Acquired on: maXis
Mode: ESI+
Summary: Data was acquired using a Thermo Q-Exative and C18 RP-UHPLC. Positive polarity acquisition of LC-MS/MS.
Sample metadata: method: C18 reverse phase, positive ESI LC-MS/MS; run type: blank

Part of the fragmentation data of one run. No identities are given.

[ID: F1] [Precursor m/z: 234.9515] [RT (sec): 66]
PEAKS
91.0527 <30%> | 146.1839 <23%> | 152.9552 <20%> | 153.0061 <17%> | 168.9284 <26%> | 171.9655 <17%> | 172.9079 <20%> | 176.8962 <18%> | 186.9354 <29%> | 198.9304 <44%>
216.9386 <26%> | 217.9337 <17%> | 218.9689 <19%> | 234.9515 <100%>
//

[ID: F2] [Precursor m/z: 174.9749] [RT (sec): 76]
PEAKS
78.9861 <14%> | 81.0722 <10%> | 106.9931 <12%> | 120.9510 <16%> | 121.9512 <11%> | 133.9778 <11%> | 134.9468 <12%> | 138.9546 <19%> | 140.9537 <12%> | 153.9644 <11%>
154.8982 <11%> | 156.9618 <47%> | 158.9675 <17%> | 174.9740 <100%>
//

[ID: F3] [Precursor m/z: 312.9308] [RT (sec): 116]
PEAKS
141.9984 <11%> | 175.1081 <12%> | 216.0946 <11%> | 230.8837 <11%> | 236.8986 <12%> | 255.9199 <14%> | 258.8942 <21%> | 270.9102 <11%> | 276.9045 <35%> | 277.9032 <15%>
292.9003 <11%> | 294.9193 <100%> | 295.1916 <15%> | 312.9275 <35%>
//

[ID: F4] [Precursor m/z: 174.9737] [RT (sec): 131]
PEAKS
92.9002 <18%> | 106.9883 <11%> | 120.9497 <20%> | 133.9804 <12%> | 134.9506 <19%> | 138.9503 <31%> | 140.9585 <17%> | 142.9809 <15%> | 143.1735 <10%> | 156.9659 <53%>
157.9612 <11%> | 166.9556 <12%> | 170.9623 <12%> | 174.9744 <100%>
//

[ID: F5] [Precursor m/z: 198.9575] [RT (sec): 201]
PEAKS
65.0212 <11%> | 107.0461 <11%> | 113.8563 <12%> | 120.9508 <37%> | 122.9468 <20%> | 138.9597 <39%> | 140.9596 <33%> | 156.9635 <100%> | 157.9594 <22%> | 158.9691 <24%>
174.9776 <81%> | 175.9741 <22%> | 176.9810 <43%> | 194.9942 <16%>
//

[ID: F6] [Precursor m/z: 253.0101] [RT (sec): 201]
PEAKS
110.0597 <11%> | 115.9661 <10%> | 121.0023 <12%> | 134.9454 <14%> | 163.0056 <11%> | 193.9737 <11%> | 194.9717 <10%> | 198.9289 <30%> | 204.9163 <10%> | 216.9412 <44%>
233.9511 <12%> | 234.9506 <100%> | 236.9463 <16%> | 240.9287 <11%>
//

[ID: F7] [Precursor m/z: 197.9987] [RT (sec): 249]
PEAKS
84.9590 <21%> | 107.0454 <22%> | 113.9857 <13%> | 120.9531 <40%> | 134.9391 <17%> | 138.9619 <38%> | 154.9378 <16%> | 156.9612 <100%> | 158.9694 <34%> | 161.9589 <14%>
171.0415 <14%> | 174.9744 <68%> | 175.9740 <23%> | 176.9783 <32%>
//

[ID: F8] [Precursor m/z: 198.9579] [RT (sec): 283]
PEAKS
96.9462 <16%> | 120.9576 <13%> | 122.0378 <18%> | 129.0740 <16%> | 132.9077 <13%> | 138.9508 <68%> | 156.9622 <41%> | 158.9670 <20%> | 168.9653 <24%> | 174.9739 <100%>
176.9778 <20%> | 184.8985 <15%> | 192.9850 <39%> | 194.9078 <13%>
//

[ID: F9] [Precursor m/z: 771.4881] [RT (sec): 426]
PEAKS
89.0606 <8%> | 121.0580 <8%> | 158.9673 <9%> | 381.7820 <9%> | 399.2628 <8%> | 492.8276 <9%> | 516.4048 <9%> | 607.4009 <9%> | 622.7436 <12%> | 625.2812 <8%>
640.7712 <9%> | 643.7083 <9%> | 761.9417 <8%> | 771.4885 <100%>
//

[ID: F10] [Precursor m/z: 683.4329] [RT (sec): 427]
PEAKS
155.0838 <5%> | 162.9853 <4%> | 243.1248 <5%> | 400.1930 <5%> | 405.2993 <4%> | 411.8373 <6%> | 456.8024 <5%> | 456.8619 <4%> | 489.3080 <5%> | 496.4179 <5%>
511.3443 <5%> | 542.8743 <5%> | 597.3197 <5%> | 683.4321 <100%>
//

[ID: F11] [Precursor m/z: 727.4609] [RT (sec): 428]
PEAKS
136.0591 <6%> | 321.2353 <7%> | 328.9127 <7%> | 395.8700 <7%> | 408.8211 <7%> | 455.5329 <6%> | 455.8469 <9%> | 458.8271 <6%> | 467.0866 <7%> | 519.3184 <6%>
520.7963 <7%> | 541.1526 <7%> | 633.7307 <8%> | 727.4567 <100%>
//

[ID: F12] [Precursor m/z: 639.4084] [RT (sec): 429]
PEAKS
202.1088 <6%> | 301.1378 <12%> | 321.2062 <6%> | 336.1303 <6%> | 341.1788 <6%> | 345.2299 <6%> | 357.2322 <9%> | 359.2333 <8%> | 390.8472 <7%> | 395.8861 <6%>
480.4136 <7%> | 503.7802 <8%> | 562.7715 <6%> | 639.4090 <100%>
//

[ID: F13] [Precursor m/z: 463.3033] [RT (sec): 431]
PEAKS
171.0657 <8%> | 200.0901 <9%> | 247.1056 <9%> | 266.8798 <8%> | 293.8576 <9%> | 300.9127 <10%> | 332.3759 <9%> | 337.1671 <11%> | 338.1671 <8%> | 346.2541 <8%>
374.8573 <8%> | 409.3119 <10%> | 411.2206 <8%> | 463.3041 <100%>
//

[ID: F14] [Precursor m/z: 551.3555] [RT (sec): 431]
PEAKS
139.0787 <6%> | 213.0229 <6%> | 251.2037 <6%> | 252.9175 <6%> | 321.2199 <7%> | 329.8907 <7%> | 331.1737 <6%> | 345.2423 <18%> | 358.2393 <6%> | 359.3709 <6%>
382.8436 <6%> | 397.4024 <7%> | 485.2930 <6%> | 551.3578 <100%>
//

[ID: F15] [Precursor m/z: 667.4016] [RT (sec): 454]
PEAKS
226.1956 <8%> | 283.9003 <9%> | 300.8846 <9%> | 315.1501 <10%> | 343.2230 <12%> | 382.8431 <9%> | 420.3649 <9%> | 447.2124 <9%> | 452.4067 <8%> | 456.8914 <9%>
496.7809 <9%> | 509.2424 <14%> | 626.7534 <11%> | 667.4028 <100%>
//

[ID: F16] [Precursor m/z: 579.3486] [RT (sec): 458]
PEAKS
165.0986 <10%> | 209.0548 <10%> | 240.9136 <13%> | 254.9067 <11%> | 294.1268 <10%> | 301.1368 <20%> | 302.1427 <14%> | 309.2144 <10%> | 420.3367 <9%> | 444.9287 <9%>
453.2151 <11%> | 461.8342 <14%> | 504.8335 <10%> | 579.3474 <100%>
//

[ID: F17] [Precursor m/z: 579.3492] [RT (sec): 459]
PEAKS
163.1528 <11%> | 241.9142 <10%> | 274.9021 <10%> | 300.8894 <11%> | 301.1373 <26%> | 302.1462 <16%> | 307.0924 <9%> | 311.2575 <10%> | 330.8951 <14%> | 338.8727 <12%>
349.1596 <10%> | 406.8297 <10%> | 487.5592 <14%> | 579.3465 <100%>
//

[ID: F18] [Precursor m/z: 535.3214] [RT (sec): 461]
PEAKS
120.9662 <10%> | 176.9572 <10%> | 233.0124 <9%> | 267.1652 <11%> | 285.1737 <31%> | 303.1882 <16%> | 304.1986 <9%> | 309.3051 <10%> | 345.8615 <10%> | 409.2030 <11%>
420.8339 <10%> | 449.2189 <12%> | 532.3959 <24%> | 535.3231 <100%>
//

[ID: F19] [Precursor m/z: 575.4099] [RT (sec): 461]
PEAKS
223.9113 <14%> | 267.1666 <14%> | 285.1762 <22%> | 301.1406 <16%> | 303.1789 <39%> | 303.9028 <14%> | 322.2408 <13%> | 325.2049 <13%> | 330.8870 <12%> | 379.1259 <13%>
451.1519 <12%> | 495.3686 <15%> | 513.3691 <13%> | 575.4160 <100%>
//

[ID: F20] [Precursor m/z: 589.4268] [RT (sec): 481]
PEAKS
90.9770 <9%> | 158.9600 <7%> | 216.9256 <7%> | 244.8265 <7%> | 307.2809 <7%> | 319.2717 <6%> | 346.8347 <7%> | 347.0347 <6%> | 359.2841 <8%> | 374.2339 <7%>
398.8422 <7%> | 410.8295 <7%> | 475.2597 <6%> | 589.4294 <100%>
//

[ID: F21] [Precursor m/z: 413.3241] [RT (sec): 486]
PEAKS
68.0059 <9%> | 102.0621 <9%> | 114.1068 <9%> | 144.1505 <9%> | 240.9073 <10%> | 278.8981 <11%> | 321.0999 <9%> | 327.2248 <12%> | 339.2183 <8%> | 343.2195 <9%>
373.2307 <9%> | 375.8199 <8%> | 410.4692 <11%> | 413.3229 <100%>
//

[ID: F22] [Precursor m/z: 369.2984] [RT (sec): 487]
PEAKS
115.0132 <14%> | 116.9658 <12%> | 174.9426 <15%> | 186.9206 <11%> | 197.9727 <12%> | 227.0696 <10%> | 239.1241 <12%> | 285.0874 <10%> | 285.1747 <11%> | 315.0762 <12%>
324.3196 <13%> | 327.2311 <28%> | 328.2265 <18%> | 369.2965 <100%>
//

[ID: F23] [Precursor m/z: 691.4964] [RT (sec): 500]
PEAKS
64.9396 <10%> | 162.9957 <10%> | 226.9564 <10%> | 328.8842 <13%> | 343.8537 <12%> | 374.2381 <11%> | 441.8107 <12%> | 456.8582 <14%> | 458.8234 <15%> | 461.7834 <11%>
464.8815 <14%> | 498.8088 <12%> | 526.3739 <11%> | 691.4976 <100%>
//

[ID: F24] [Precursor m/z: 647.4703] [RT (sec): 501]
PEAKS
90.9771 <10%> | 160.8303 <11%> | 193.8050 <11%> | 278.8687 <10%> | 311.1298 <11%> | 327.2222 <10%> | 328.2392 <9%> | 347.3016 <11%> | 373.2316 <11%> | 498.5556 <11%>
503.1514 <10%> | 542.8054 <11%> | 628.7368 <14%> | 647.4721 <100%>
//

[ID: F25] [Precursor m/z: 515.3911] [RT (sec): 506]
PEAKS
158.9648 <12%> | 165.1675 <12%> | 175.1529 <10%> | 175.9563 <11%> | 233.9023 <13%> | 283.2610 <11%> | 285.2787 <12%> | 296.0287 <11%> | 307.9152 <13%> | 321.1319 <12%>
373.2306 <13%> | 422.8386 <13%> | 512.5071 <13%> | 515.3887 <100%>
//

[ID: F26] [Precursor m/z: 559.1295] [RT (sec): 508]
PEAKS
107.0460 <15%> | 158.9674 <14%> | 162.9980 <12%> | 216.9167 <13%> | 240.9216 <15%> | 247.0836 <12%> | 293.2037 <13%> | 301.2106 <100%> | 302.2152 <20%> | 327.2527 <14%>
357.1957 <13%> | 360.8419 <13%> | 524.8008 <13%> | 559.1339 <61%>
//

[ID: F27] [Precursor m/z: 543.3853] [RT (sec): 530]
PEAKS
132.9857 <15%> | 151.0406 <12%> | 256.2609 <18%> | 263.1194 <12%> | 284.3023 <11%> | 284.3328 <13%> | 294.9046 <12%> | 311.2921 <12%> | 343.2213 <14%> | 385.2432 <12%>
451.3380 <12%> | 461.7445 <12%> | 529.4108 <14%> | 543.3818 <100%>
//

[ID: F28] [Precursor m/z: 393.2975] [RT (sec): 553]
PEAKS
81.0829 <5%> | 95.0639 <6%> | 120.0453 <6%> | 147.0820 <5%> | 149.0232 <100%> | 150.0233 <12%> | 151.0374 <10%> | 151.1994 <5%> | 165.0731 <6%> | 211.1381 <6%>
224.9001 <5%> | 281.1626 <6%> | 284.2858 <5%> | 393.2952 <14%>
//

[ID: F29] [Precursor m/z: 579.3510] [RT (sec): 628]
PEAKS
107.9654 <14%> | 148.9783 <10%> | 178.9037 <10%> | 189.0139 <11%> | 217.0847 <9%> | 222.9072 <9%> | 285.0809 <10%> | 302.8573 <9%> | 317.1547 <10%> | 327.2262 <21%>
327.2811 <11%> | 371.1178 <10%> | 577.3724 <9%> | 579.3469 <100%>
//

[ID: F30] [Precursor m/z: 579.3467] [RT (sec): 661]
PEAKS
97.1031 <12%> | 107.9656 <11%> | 142.9385 <13%> | 222.9906 <10%> | 229.0696 <11%> | 263.0166 <12%> | 268.0767 <11%> | 327.2294 <12%> | 339.2578 <11%> | 344.2227 <10%>
373.2274 <23%> | 412.2094 <10%> | 577.4733 <18%> | 579.3487 <100%>
//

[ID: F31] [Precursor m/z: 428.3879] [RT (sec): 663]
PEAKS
90.9779 <12%> | 158.9652 <60%> | 164.1477 <11%> | 181.0537 <15%> | 200.9550 <12%> | 215.1030 <11%> | 226.0320 <13%> | 227.9849 <11%> | 237.1737 <12%> | 290.1716 <12%>
291.1621 <12%> | 345.1900 <14%> | 385.1662 <11%> | 428.3871 <100%>
//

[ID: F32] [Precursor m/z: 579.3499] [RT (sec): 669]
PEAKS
123.1210 <13%> | 158.9828 <16%> | 187.0243 <14%> | 215.0242 <11%> | 226.9654 <12%> | 305.1733 <11%> | 327.2249 <15%> | 327.2553 <22%> | 328.2437 <13%> | 444.2171 <11%>
445.1226 <12%> | 576.3507 <11%> | 577.4206 <11%> | 579.3524 <100%>
//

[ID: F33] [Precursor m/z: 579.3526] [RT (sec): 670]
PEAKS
90.9834 <10%> | 124.0853 <11%> | 145.9041 <10%> | 148.9819 <10%> | 208.8696 <12%> | 327.2310 <29%> | 373.2338 <10%> | 374.2393 <23%> | 375.1989 <11%> | 415.1676 <10%>
441.2288 <11%> | 442.2244 <10%> | 576.4230 <14%> | 579.3519 <100%>
//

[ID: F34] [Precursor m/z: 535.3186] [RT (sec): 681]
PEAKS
106.8794 <9%> | 120.9902 <9%> | 136.0103 <9%> | 155.0317 <8%> | 226.9521 <8%> | 232.9896 <8%> | 286.8151 <8%> | 295.1741 <11%> | 301.9478 <12%> | 319.9941 <8%>
357.2443 <10%> | 373.1268 <9%> | 437.1962 <9%> | 535.3223 <100%>
//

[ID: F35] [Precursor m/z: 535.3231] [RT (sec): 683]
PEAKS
90.9772 <27%> | 158.9631 <51%> | 163.0016 <16%> | 243.0291 <10%> | 271.1187 <10%> | 297.9375 <10%> | 299.0469 <12%> | 301.2106 <20%> | 354.9917 <10%> | 369.1931 <11%>
413.0936 <13%> | 477.0996 <11%> | 531.1373 <10%> | 535.3214 <100%>
//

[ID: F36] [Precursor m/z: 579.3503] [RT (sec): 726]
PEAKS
193.0116 <11%> | 199.0569 <10%> | 206.9877 <11%> | 227.0909 <11%> | 246.0912 <10%> | 273.1092 <11%> | 300.2236 <10%> | 304.1182 <14%> | 373.2330 <24%> | 441.3303 <12%>
443.1446 <11%> | 445.1934 <10%> | 467.6717 <13%> | 579.3467 <100%>
//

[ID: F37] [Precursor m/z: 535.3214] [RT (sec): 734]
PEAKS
90.9734 <14%> | 161.0142 <15%> | 162.9969 <19%> | 183.0595 <20%> | 228.9638 <14%> | 309.1374 <17%> | 329.2178 <13%> | 336.7999 <14%> | 344.2321 <13%> | 366.1708 <13%>
400.0776 <13%> | 403.2411 <15%> | 444.8153 <14%> | 535.3240 <100%>
//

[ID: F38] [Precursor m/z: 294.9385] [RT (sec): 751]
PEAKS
90.9745 <10%> | 98.9588 <8%> | 115.9636 <100%> | 117.9598 <62%> | 119.9546 <13%> | 125.9557 <9%> | 126.1253 <10%> | 126.9703 <9%> | 133.9745 <11%> | 135.9662 <13%>
157.0663 <9%> | 161.9689 <9%> | 211.9473 <16%> | 247.9693 <9%>
//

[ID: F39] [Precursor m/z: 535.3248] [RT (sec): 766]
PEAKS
158.9680 <16%> | 232.0011 <13%> | 272.1123 <12%> | 301.2094 <21%> | 301.9494 <12%> | 337.0143 <13%> | 351.2336 <13%> | 365.9673 <12%> | 370.0631 <12%> | 379.3756 <12%>
429.7981 <13%> | 532.3873 <12%> | 533.3381 <20%> | 535.3238 <100%>
//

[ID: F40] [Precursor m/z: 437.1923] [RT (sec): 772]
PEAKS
90.9836 <17%> | 177.0115 <17%> | 237.0539 <14%> | 290.1381 <18%> | 323.1733 <15%> | 367.1191 <14%> | 369.1674 <18%> | 371.2081 <14%> | 373.1313 <15%> | 395.2458 <15%>
434.3544 <16%> | 435.2079 <14%> | 435.3314 <22%> | 437.1935 <100%>
//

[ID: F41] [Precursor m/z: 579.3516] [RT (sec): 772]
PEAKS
90.9752 <12%> | 126.0587 <11%> | 158.9649 <11%> | 169.9256 <11%> | 257.9120 <13%> | 297.1692 <11%> | 298.9780 <15%> | 325.2100 <11%> | 327.2299 <23%> | 342.2042 <11%>
373.2311 <30%> | 441.1498 <12%> | 557.3522 <11%> | 579.3503 <100%>
//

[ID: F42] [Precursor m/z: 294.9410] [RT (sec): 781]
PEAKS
92.9470 <11%> | 115.9642 <100%> | 117.9606 <91%> | 119.9566 <31%> | 127.9571 <11%> | 158.9651 <29%> | 172.0870 <10%> | 211.9496 <19%> | 215.0865 <12%> | 223.0037 <11%>
224.1273 <11%> | 229.9589 <18%> | 252.2665 <13%> | 254.2849 <16%>
//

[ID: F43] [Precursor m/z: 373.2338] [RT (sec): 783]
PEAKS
95.0480 <16%> | 99.9810 <15%> | 110.0690 <14%> | 135.0050 <16%> | 143.0037 <15%> | 148.9408 <15%> | 205.0687 <14%> | 241.0823 <17%> | 299.2003 <14%> | 325.2162 <35%>
327.2311 <100%> | 329.2474 <21%> | 371.1439 <16%> | 371.2078 <51%>
//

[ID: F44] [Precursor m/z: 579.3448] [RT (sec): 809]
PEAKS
134.9990 <9%> | 158.9646 <10%> | 162.9978 <10%> | 225.9833 <9%> | 262.0849 <9%> | 299.2008 <9%> | 327.2224 <9%> | 346.0461 <9%> | 353.2317 <9%> | 373.2370 <11%>
441.2165 <10%> | 577.0983 <13%> | 577.3466 <9%> | 579.3510 <100%>
//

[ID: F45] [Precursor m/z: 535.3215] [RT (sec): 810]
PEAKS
101.0663 <13%> | 162.9963 <17%> | 165.0142 <15%> | 184.0372 <12%> | 205.0527 <11%> | 216.0946 <11%> | 227.0215 <11%> | 258.0998 <11%> | 301.2054 <17%> | 330.9947 <13%>
344.2216 <15%> | 355.2480 <19%> | 399.0759 <11%> | 535.3203 <100%>
//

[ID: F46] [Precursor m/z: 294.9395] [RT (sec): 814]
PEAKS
80.0554 <9%> | 92.9467 <9%> | 115.9640 <100%> | 116.9733 <18%> | 117.9589 <60%> | 119.0611 <10%> | 119.9554 <16%> | 133.9773 <34%> | 135.9692 <10%> | 158.9620 <36%>
211.9440 <13%> | 234.0673 <10%> | 254.1402 <10%> | 254.2855 <14%>
//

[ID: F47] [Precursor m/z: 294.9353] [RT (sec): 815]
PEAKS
110.0462 <12%> | 115.9617 <100%> | 117.9584 <59%> | 119.9549 <9%> | 121.9532 <10%> | 133.9710 <15%> | 135.9691 <24%> | 158.9660 <9%> | 179.1254 <9%> | 213.9459 <11%>
229.1122 <10%> | 231.1025 <9%> | 247.9602 <12%> | 263.1524 <9%>
//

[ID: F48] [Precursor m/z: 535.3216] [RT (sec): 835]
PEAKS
90.9794 <19%> | 96.9253 <15%> | 116.9923 <17%> | 120.9866 <19%> | 170.0560 <16%> | 195.7898 <20%> | 236.0247 <15%> | 256.0522 <16%> | 294.9951 <17%> | 301.2036 <16%>
376.3041 <16%> | 391.0341 <15%> | 449.2314 <16%> | 535.3231 <100%>
//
